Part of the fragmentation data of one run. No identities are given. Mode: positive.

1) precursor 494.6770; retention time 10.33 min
[
- 242.280:100
- 491.432:95
- 270.310:74
- 226.948:70
- 271.316:63
- 322.029:41
- 335.253:41
- 266.247:38
- 371.248:34
- 239.110:33
- 323.738:33
- 300.196:33
- 360.322:33
- 482.316:30
- 129.069:30
- 158.971:28
- 490.369:28
- 288.933:27
- 351.719:27
- 490.096:27
- 491.297:24
]

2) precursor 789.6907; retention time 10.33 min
[
- 497.308:100
- 786.048:52
- 787.490:50
- 313.270:46
- 517.283:27
- 498.309:26
- 226.953:24
- 564.752:20
- 123.121:20
- 659.272:20
- 315.196:20
- 499.326:20
- 475.349:19
- 541.854:19
- 140.104:18
- 538.358:18
- 582.856:18
- 787.035:18
- 355.228:18
- 205.157:17
- 294.936:17
- 637.317:17
- 223.207:17
- 243.127:17
- 506.227:17
- 585.800:17
- 614.364:17
- 787.564:17
- 207.097:17
- 273.004:17
- 299.190:17
- 484.119:17
- 650.284:17
- 654.490:17
- 383.248:16
- 535.286:16
]

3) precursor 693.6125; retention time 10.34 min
[
- 441.243:100
- 690.441:99
- 493.281:71
- 301.118:68
- 523.284:67
- 442.245:65
- 257.210:64
- 690.549:63
- 158.966:61
- 215.182:59
- 365.328:55
- 311.303:54
- 511.281:51
- 204.050:50
- 557.761:49
- 480.536:48
- 183.172:47
- 385.242:47
- 690.517:47
- 201.090:46
- 679.525:46
- 166.918:45
- 359.181:45
- 360.321:45
- 647.698:45
- 691.467:44
- 498.906:43
- 541.285:43
- 220.941:42
- 242.916:42
- 616.066:42
- 351.133:41
- 392.072:41
- 552.121:41
- 690.995:41
- 430.912:40
]

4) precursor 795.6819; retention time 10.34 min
[
- 792.526:100
- 793.532:94
- 497.319:61
- 791.531:60
- 491.267:41
- 793.475:41
- 226.949:40
- 368.890:33
- 782.806:30
- 320.858:30
- 715.390:30
- 164.920:28
- 498.906:28
- 727.534:28
- 313.212:27
- 316.192:27
- 387.103:25
- 185.039:25
- 411.258:25
- 210.130:24
- 301.212:24
- 445.256:24
- 681.446:24
- 721.513:24
- 86.985:23
- 493.392:22
- 587.352:22
- 232.917:22
- 291.234:22
- 292.098:22
- 336.256:22
- 372.817:22
- 427.217:21
- 492.270:21
- 655.500:21
- 760.809:21
]

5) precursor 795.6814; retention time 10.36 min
[
- 792.525:100
- 791.532:79
- 164.918:71
- 793.541:50
- 793.479:47
- 498.318:37
- 232.906:34
- 497.314:31
- 491.271:24
- 746.555:22
- 129.060:20
- 755.477:20
- 524.058:18
- 293.211:17
- 185.086:17
- 127.040:16
- 183.059:16
- 226.951:16
- 623.428:16
- 161.098:16
- 278.918:15
- 333.245:15
- 391.315:15
- 315.283:15
- 488.859:15
- 510.413:15
- 611.923:15
- 388.860:14
- 517.274:14
- 203.139:14
- 440.346:14
- 470.122:14
- 485.236:14
- 632.488:14
- 145.041:13
- 169.101:13
]

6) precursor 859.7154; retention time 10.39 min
[
- 791.525:100
- 792.533:39
- 789.505:29
- 164.920:25
- 795.515:22
- 793.523:21
- 497.295:17
- 536.289:16
- 537.282:15
- 436.865:14
- 796.488:14
- 447.920:12
- 792.035:12
- 857.626:12
- 790.586:12
- 826.481:12
- 857.720:11
- 259.074:11
- 190.049:11
- 277.169:11
- 280.248:10
- 311.931:10
- 545.269:10
- 703.469:10
- 483.247:10
- 498.297:10
- 499.164:10
- 814.558:10
- 837.852:10
- 200.958:10
- 362.663:10
- 410.475:10
- 369.191:10
- 494.566:10
- 669.436:10
- 857.579:10
]

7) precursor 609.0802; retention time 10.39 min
[
- 226.947:100
- 607.440:85
- 606.419:81
- 215.179:76
- 292.196:76
- 525.271:76
- 259.138:75
- 441.508:72
- 594.457:71
- 213.161:69
- 270.240:69
- 276.199:69
- 342.171:69
- 355.299:69
- 243.173:68
- 330.743:68
- 523.284:68
- 606.862:66
- 543.398:65
- 606.381:65
- 335.267:63
- 336.926:63
- 575.428:63
- 144.932:62
- 164.922:62
- 525.420:62
- 185.094:60
- 352.204:60
- 499.053:60
- 441.023:59
- 512.573:59
- 584.577:59
]

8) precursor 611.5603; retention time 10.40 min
[
- 485.343:100
- 609.948:98
- 609.440:96
- 608.941:91
- 173.149:59
- 609.498:57
- 243.177:51
- 301.720:51
- 311.250:51
- 359.759:43
- 594.438:42
- 487.351:39
- 609.855:39
- 117.076:38
- 457.843:38
- 601.933:38
- 606.150:38
- 204.992:37
- 429.317:37
- 600.943:37
- 299.277:35
- 471.241:35
- 511.327:35
- 301.208:34
- 338.380:34
- 506.545:33
- 548.546:33
- 582.040:33
- 600.451:33
- 154.126:33
- 355.210:33
- 588.616:33
]

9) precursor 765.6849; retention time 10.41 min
[
- 226.948:100
- 497.303:90
- 509.277:64
- 763.542:61
- 498.315:56
- 587.467:49
- 313.271:46
- 605.474:44
- 511.381:39
- 349.238:35
- 362.993:35
- 428.304:35
- 605.322:35
- 257.249:34
- 390.859:34
- 635.400:34
- 126.100:33
- 327.257:33
- 432.419:33
- 510.494:33
- 205.123:33
- 602.891:33
- 165.050:32
- 291.201:32
- 490.242:32
- 267.274:31
- 763.388:31
- 612.422:31
- 758.725:31
- 314.265:30
- 429.367:30
- 460.196:30
- 491.348:30
- 471.747:29
- 558.872:29
- 761.521:29
]

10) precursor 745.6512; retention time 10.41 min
[
- 493.278:100
- 313.276:95
- 563.469:65
- 200.947:63
- 309.240:63
- 469.269:63
- 564.474:60
- 589.488:55
- 141.126:53
- 678.495:53
- 112.029:49
- 379.072:48
- 494.284:48
- 452.294:46
- 472.893:46
- 320.064:45
- 301.204:44
- 664.611:43
- 743.519:43
- 388.863:42
- 226.950:42
- 606.351:42
- 677.492:42
- 519.440:41
- 742.787:41
- 196.132:39
- 362.921:39
- 605.464:38
- 710.396:38
- 240.886:37
- 241.207:37
- 259.207:37
- 385.097:37
- 742.515:37
- 142.933:36
- 147.115:36
]

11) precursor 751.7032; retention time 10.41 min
[
- 589.484:100
- 313.273:59
- 590.489:41
- 259.204:32
- 711.385:23
- 591.496:20
- 314.281:19
- 747.508:18
- 315.283:18
- 175.145:17
- 159.117:17
- 733.533:15
- 119.085:15
- 748.518:14
- 749.493:14
- 749.525:14
- 236.269:14
- 285.214:13
- 145.097:13
- 710.510:13
- 420.337:13
- 709.383:12
- 241.198:12
- 440.138:12
- 715.401:12
- 716.541:12
- 161.091:11
- 260.211:11
- 223.148:11
- 271.228:11
- 326.940:11
- 334.239:11
- 710.390:11
- 217.192:11
- 231.216:11
- 349.171:11
]

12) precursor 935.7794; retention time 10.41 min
[
- 659.358:100
- 660.365:67
- 226.952:57
- 456.835:41
- 795.495:37
- 661.371:36
- 843.595:35
- 933.669:35
- 796.504:33
- 497.308:32
- 773.524:32
- 932.622:27
- 933.613:26
- 368.890:25
- 679.332:25
- 932.742:25
- 163.072:24
- 722.471:24
- 815.045:24
- 454.803:23
- 465.170:23
- 347.100:22
- 371.075:22
- 472.932:22
- 503.170:22
- 647.496:22
- 803.528:22
- 198.074:21
- 198.150:21
- 359.951:21
- 404.922:21
- 455.249:21
- 789.334:20
- 933.990:20
- 341.366:20
- 504.854:20
]

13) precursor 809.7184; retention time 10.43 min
[
- 807.525:100
- 497.307:75
- 639.375:64
- 640.371:51
- 721.454:44
- 569.336:37
- 583.344:29
- 746.474:26
- 806.579:26
- 679.402:24
- 777.498:24
- 572.350:24
- 707.427:23
- 415.151:23
- 637.345:22
- 641.377:22
- 495.297:21
- 301.084:21
- 570.326:20
- 693.472:20
- 313.272:20
- 343.142:19
- 642.382:19
- 205.081:19
- 436.975:19
- 723.452:19
- 429.178:19
- 588.365:19
- 806.533:18
- 625.396:18
- 498.322:17
- 126.939:17
- 386.137:17
- 621.482:17
- 551.378:17
- 791.525:17
]

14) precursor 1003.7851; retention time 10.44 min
[
- 935.564:100
- 936.576:73
- 937.574:19
- 522.591:18
- 796.500:16
- 795.512:11
- 938.553:10
- 957.551:10
- 679.343:10
- 533.264:10
- 158.969:9
- 938.612:9
- 662.714:9
- 680.319:9
- 508.325:9
- 871.777:9
- 1000.672:9
- 281.056:8
- 659.362:8
- 778.575:8
- 284.197:8
- 362.931:8
- 650.604:8
- 703.312:8
- 960.299:8
- 147.115:8
- 505.279:8
- 523.357:8
- 388.859:7
- 775.540:7
- 931.674:7
- 201.167:7
- 449.096:7
- 771.860:7
- 958.545:7
- 466.526:7
]

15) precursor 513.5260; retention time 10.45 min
[
- 142.937:100
- 226.949:23
- 511.273:19
- 144.930:15
- 510.589:15
- 306.891:14
- 511.070:13
- 489.821:12
- 332.951:11
- 511.452:10
- 62.078:10
- 167.114:9
- 453.798:9
- 510.575:9
- 511.416:9
- 114.128:9
- 185.132:9
- 510.284:9
- 510.324:9
- 423.834:8
- 234.078:8
- 458.843:8
- 509.573:8
- 242.925:8
- 376.882:8
- 386.121:8
- 510.836:8
- 511.548:8
- 289.793:8
- 443.304:8
- 507.213:8
- 511.321:8
- 172.118:7
- 189.164:7
- 292.193:7
- 300.141:7
]

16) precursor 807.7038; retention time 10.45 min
[
- 639.373:100
- 640.372:75
- 497.304:61
- 805.594:33
- 721.447:26
- 569.335:23
- 722.445:22
- 226.950:20
- 790.535:18
- 611.366:16
- 423.276:16
- 681.425:16
- 791.533:15
- 313.274:15
- 673.396:15
- 475.332:15
- 665.504:13
- 805.537:13
- 181.090:12
- 383.144:12
- 562.324:12
- 114.049:12
- 301.094:12
- 201.067:12
- 680.453:12
- 239.239:12
- 507.416:12
- 520.365:12
- 302.172:11
- 613.442:11
- 323.101:11
- 177.083:11
- 273.195:11
- 362.936:11
- 724.472:11
- 569.405:11
]

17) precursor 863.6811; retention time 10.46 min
[
- 795.503:100
- 796.506:36
- 861.588:18
- 494.281:15
- 493.280:10
- 523.605:9
- 798.519:9
- 792.530:9
- 797.502:9
- 817.488:8
- 660.815:8
- 594.855:8
- 265.173:8
- 362.928:8
- 661.403:7
- 860.552:7
- 309.967:7
- 226.946:7
- 730.290:7
- 143.078:7
- 481.578:7
- 480.247:6
- 791.523:6
- 518.275:6
- 794.509:6
- 260.887:6
- 442.897:6
- 586.148:6
- 851.583:6
- 299.070:6
- 369.888:6
- 792.366:6
- 829.533:6
- 555.324:6
- 105.070:6
- 252.266:6
]

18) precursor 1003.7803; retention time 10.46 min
[
- 935.573:100
- 936.578:49
- 937.582:27
- 226.952:20
- 522.597:17
- 954.468:13
- 796.504:13
- 139.079:10
- 238.154:10
- 659.358:10
- 660.363:10
- 135.102:10
- 555.127:10
- 938.672:9
- 795.507:9
- 225.184:9
- 497.361:9
- 634.876:9
- 750.535:9
- 687.469:9
- 485.836:9
- 557.883:9
- 905.619:9
- 957.526:9
- 523.620:8
- 845.340:8
- 864.471:8
- 624.288:8
- 156.133:8
- 615.306:8
- 818.497:8
- 864.553:8
- 427.089:8
- 679.281:8
- 693.399:8
- 696.861:8
]

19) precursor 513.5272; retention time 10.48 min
[
- 142.969:100
- 510.955:39
- 510.695:28
- 480.905:25
- 142.943:23
- 223.149:22
- 492.660:22
- 144.965:21
- 511.423:21
- 218.968:20
- 511.383:20
- 413.355:19
- 488.934:19
- 158.995:18
- 511.702:18
- 306.967:17
- 408.011:17
- 481.359:17
- 493.658:17
- 499.232:17
- 226.993:16
- 457.456:16
- 230.205:16
- 247.814:16
- 189.176:16
- 242.975:16
- 438.339:16
- 507.380:16
- 363.205:15
- 378.961:15
- 510.532:13
- 510.414:11
]

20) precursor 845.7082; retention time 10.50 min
[
- 543.407:100
- 544.408:87
- 545.416:55
- 145.134:39
- 409.169:38
- 203.090:37
- 226.995:37
- 363.011:36
- 680.552:35
- 91.078:34
- 127.954:34
- 503.536:34
- 815.713:34
- 544.350:33
- 821.835:33
- 589.433:32
- 843.800:30
- 232.955:30
- 479.343:30
- 558.473:30
- 561.444:30
- 843.912:30
- 199.102:29
- 252.074:29
- 290.931:29
- 627.947:29
- 681.622:29
- 693.573:29
- 804.666:29
- 244.980:28
- 465.493:28
- 522.702:28
- 681.565:28
- 706.574:28
- 841.741:28
- 219.221:27
]

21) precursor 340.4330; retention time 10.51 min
[
- 321.379:100
- 338.409:75
- 129.143:70
- 139.183:65
- 128.132:60
- 184.210:59
- 203.112:58
- 301.152:56
- 240.277:53
- 201.121:52
- 142.152:51
- 135.146:48
- 303.368:47
- 79.950:45
- 187.093:45
- 231.051:44
- 268.312:44
- 117.109:43
- 255.002:43
- 273.077:41
- 284.356:40
]

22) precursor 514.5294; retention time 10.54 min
[
- 514.526:100
- 226.989:97
- 353.191:92
- 388.851:87
- 155.967:86
- 465.774:83
- 458.911:81
- 158.966:76
- 374.144:75
- 376.870:73
- 512.291:73
- 142.938:71
- 160.944:68
- 176.080:67
- 511.704:67
- 341.192:65
- 489.801:65
- 496.797:65
- 123.105:64
- 447.271:64
- 511.582:64
- 161.131:62
- 473.728:62
- 495.458:60
- 511.812:60
- 262.796:59
- 477.825:59
- 239.048:57
- 410.176:57
- 144.936:56
- 255.973:56
- 287.308:56
- 333.855:56
- 226.958:48
- 252.881:48
]

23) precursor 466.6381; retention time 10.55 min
[
- 431.273:100
- 214.260:81
- 285.991:81
- 356.309:81
- 195.133:78
- 463.291:74
- 368.385:72
- 448.455:72
- 136.003:70
- 243.282:70
- 292.094:69
- 385.163:69
- 158.963:67
- 448.417:67
- 371.819:65
]

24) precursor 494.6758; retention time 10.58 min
[
- 226.949:100
- 492.549:57
- 270.312:54
- 242.287:47
- 423.060:40
- 430.918:40
- 173.159:38
- 243.294:38
- 333.303:37
- 258.288:36
- 476.234:36
- 428.892:35
- 379.719:33
- 450.167:33
- 294.939:32
- 133.083:31
- 256.120:31
- 90.972:30
- 158.963:30
- 312.818:30
- 459.811:30
- 196.899:29
- 383.778:29
- 484.044:29
- 184.889:28
- 490.413:28
- 416.248:27
- 425.128:27
- 202.878:27
- 198.183:26
- 214.181:25
- 268.234:25
- 362.955:25
- 492.396:23
]

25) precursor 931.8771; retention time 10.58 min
[
- 795.502:100
- 929.676:83
- 791.535:47
- 887.368:43
- 793.549:40
- 97.031:40
- 745.533:40
- 729.520:38
- 796.501:36
- 521.373:36
- 524.677:35
- 539.083:34
- 142.957:33
- 461.267:32
- 646.356:32
- 653.372:32
- 659.353:32
- 772.467:32
- 864.763:32
- 928.666:31
- 284.821:30
- 402.052:30
- 562.425:30
- 792.522:30
- 523.584:30
- 563.423:30
- 624.780:30
- 204.098:29
- 335.205:29
- 838.682:29
- 883.679:29
- 599.562:28
- 719.488:28
- 127.038:28
- 257.194:28
- 430.923:27
]

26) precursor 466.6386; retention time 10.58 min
[
- 465.057:100
- 226.960:95
- 150.101:82
- 425.302:82
- 463.305:74
- 463.771:74
- 184.799:73
- 306.250:71
- 330.811:68
- 389.919:64
- 464.954:64
- 264.907:63
- 195.116:61
- 243.287:61
- 401.956:60
- 242.277:58
- 385.184:58
- 463.419:58
]

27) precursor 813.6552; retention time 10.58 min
[
- 745.486:100
- 746.486:48
- 491.258:22
- 681.408:20
- 747.496:19
- 809.525:17
- 811.476:15
- 548.372:14
- 810.528:13
- 811.529:13
- 748.489:13
- 683.412:12
- 314.269:12
- 69.997:11
- 810.588:11
- 810.227:11
- 680.462:10
- 379.907:10
- 810.454:10
- 472.918:10
- 547.357:10
- 674.300:10
- 495.162:9
- 474.169:9
- 621.427:9
- 401.266:9
- 318.204:9
- 299.056:9
- 305.175:9
- 133.989:8
- 374.067:8
- 226.950:8
- 360.249:8
- 495.529:8
- 551.373:8
- 346.184:8
]

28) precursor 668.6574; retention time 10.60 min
[
- 529.368:100
- 430.915:71
- 630.408:51
- 226.951:49
- 632.435:47
- 362.925:45
- 550.432:43
- 594.467:40
- 158.962:39
- 142.934:38
- 423.179:37
- 134.113:36
- 108.083:35
- 660.073:35
- 249.171:34
- 655.510:34
- 184.891:33
- 576.717:33
- 291.136:32
- 301.214:32
- 257.223:32
- 665.493:32
- 601.445:31
- 650.503:31
- 133.090:30
- 578.649:30
- 400.268:29
- 504.227:29
- 547.860:29
- 604.391:29
- 651.425:29
- 310.759:29
- 516.269:29
- 660.876:29
- 177.135:28
- 356.118:28
]

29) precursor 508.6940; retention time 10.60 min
[
- 142.937:100
- 459.466:15
- 77.965:15
- 492.536:14
- 144.926:14
- 472.247:14
- 298.337:14
- 506.415:13
- 226.953:13
- 458.187:13
- 273.043:12
- 336.146:12
- 399.185:12
- 483.553:11
- 366.325:11
- 371.162:11
- 392.706:11
- 447.347:11
- 453.797:11
- 373.154:11
- 441.294:11
- 171.117:10
- 232.819:10
- 451.784:10
- 490.554:10
- 493.604:10
- 256.292:10
- 315.823:10
- 319.164:10
- 370.914:10
- 505.347:10
- 284.327:8
]

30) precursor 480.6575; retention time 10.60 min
[
- 389.243:100
- 140.076:96
- 184.175:95
- 290.935:93
- 188.964:91
- 358.751:91
- 240.265:82
- 478.252:80
- 343.221:77
- 111.043:75
- 263.122:73
- 270.226:70
- 220.046:68
- 229.862:66
- 348.197:64
- 437.066:64
- 475.258:63
- 441.300:57
]

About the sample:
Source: Cyanobacteria
Acquired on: maXis
Preparation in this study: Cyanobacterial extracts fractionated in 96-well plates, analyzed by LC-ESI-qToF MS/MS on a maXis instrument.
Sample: method: LC-ESI-qToF MS/MS, maXis
Title: Cyanobacteria
Repository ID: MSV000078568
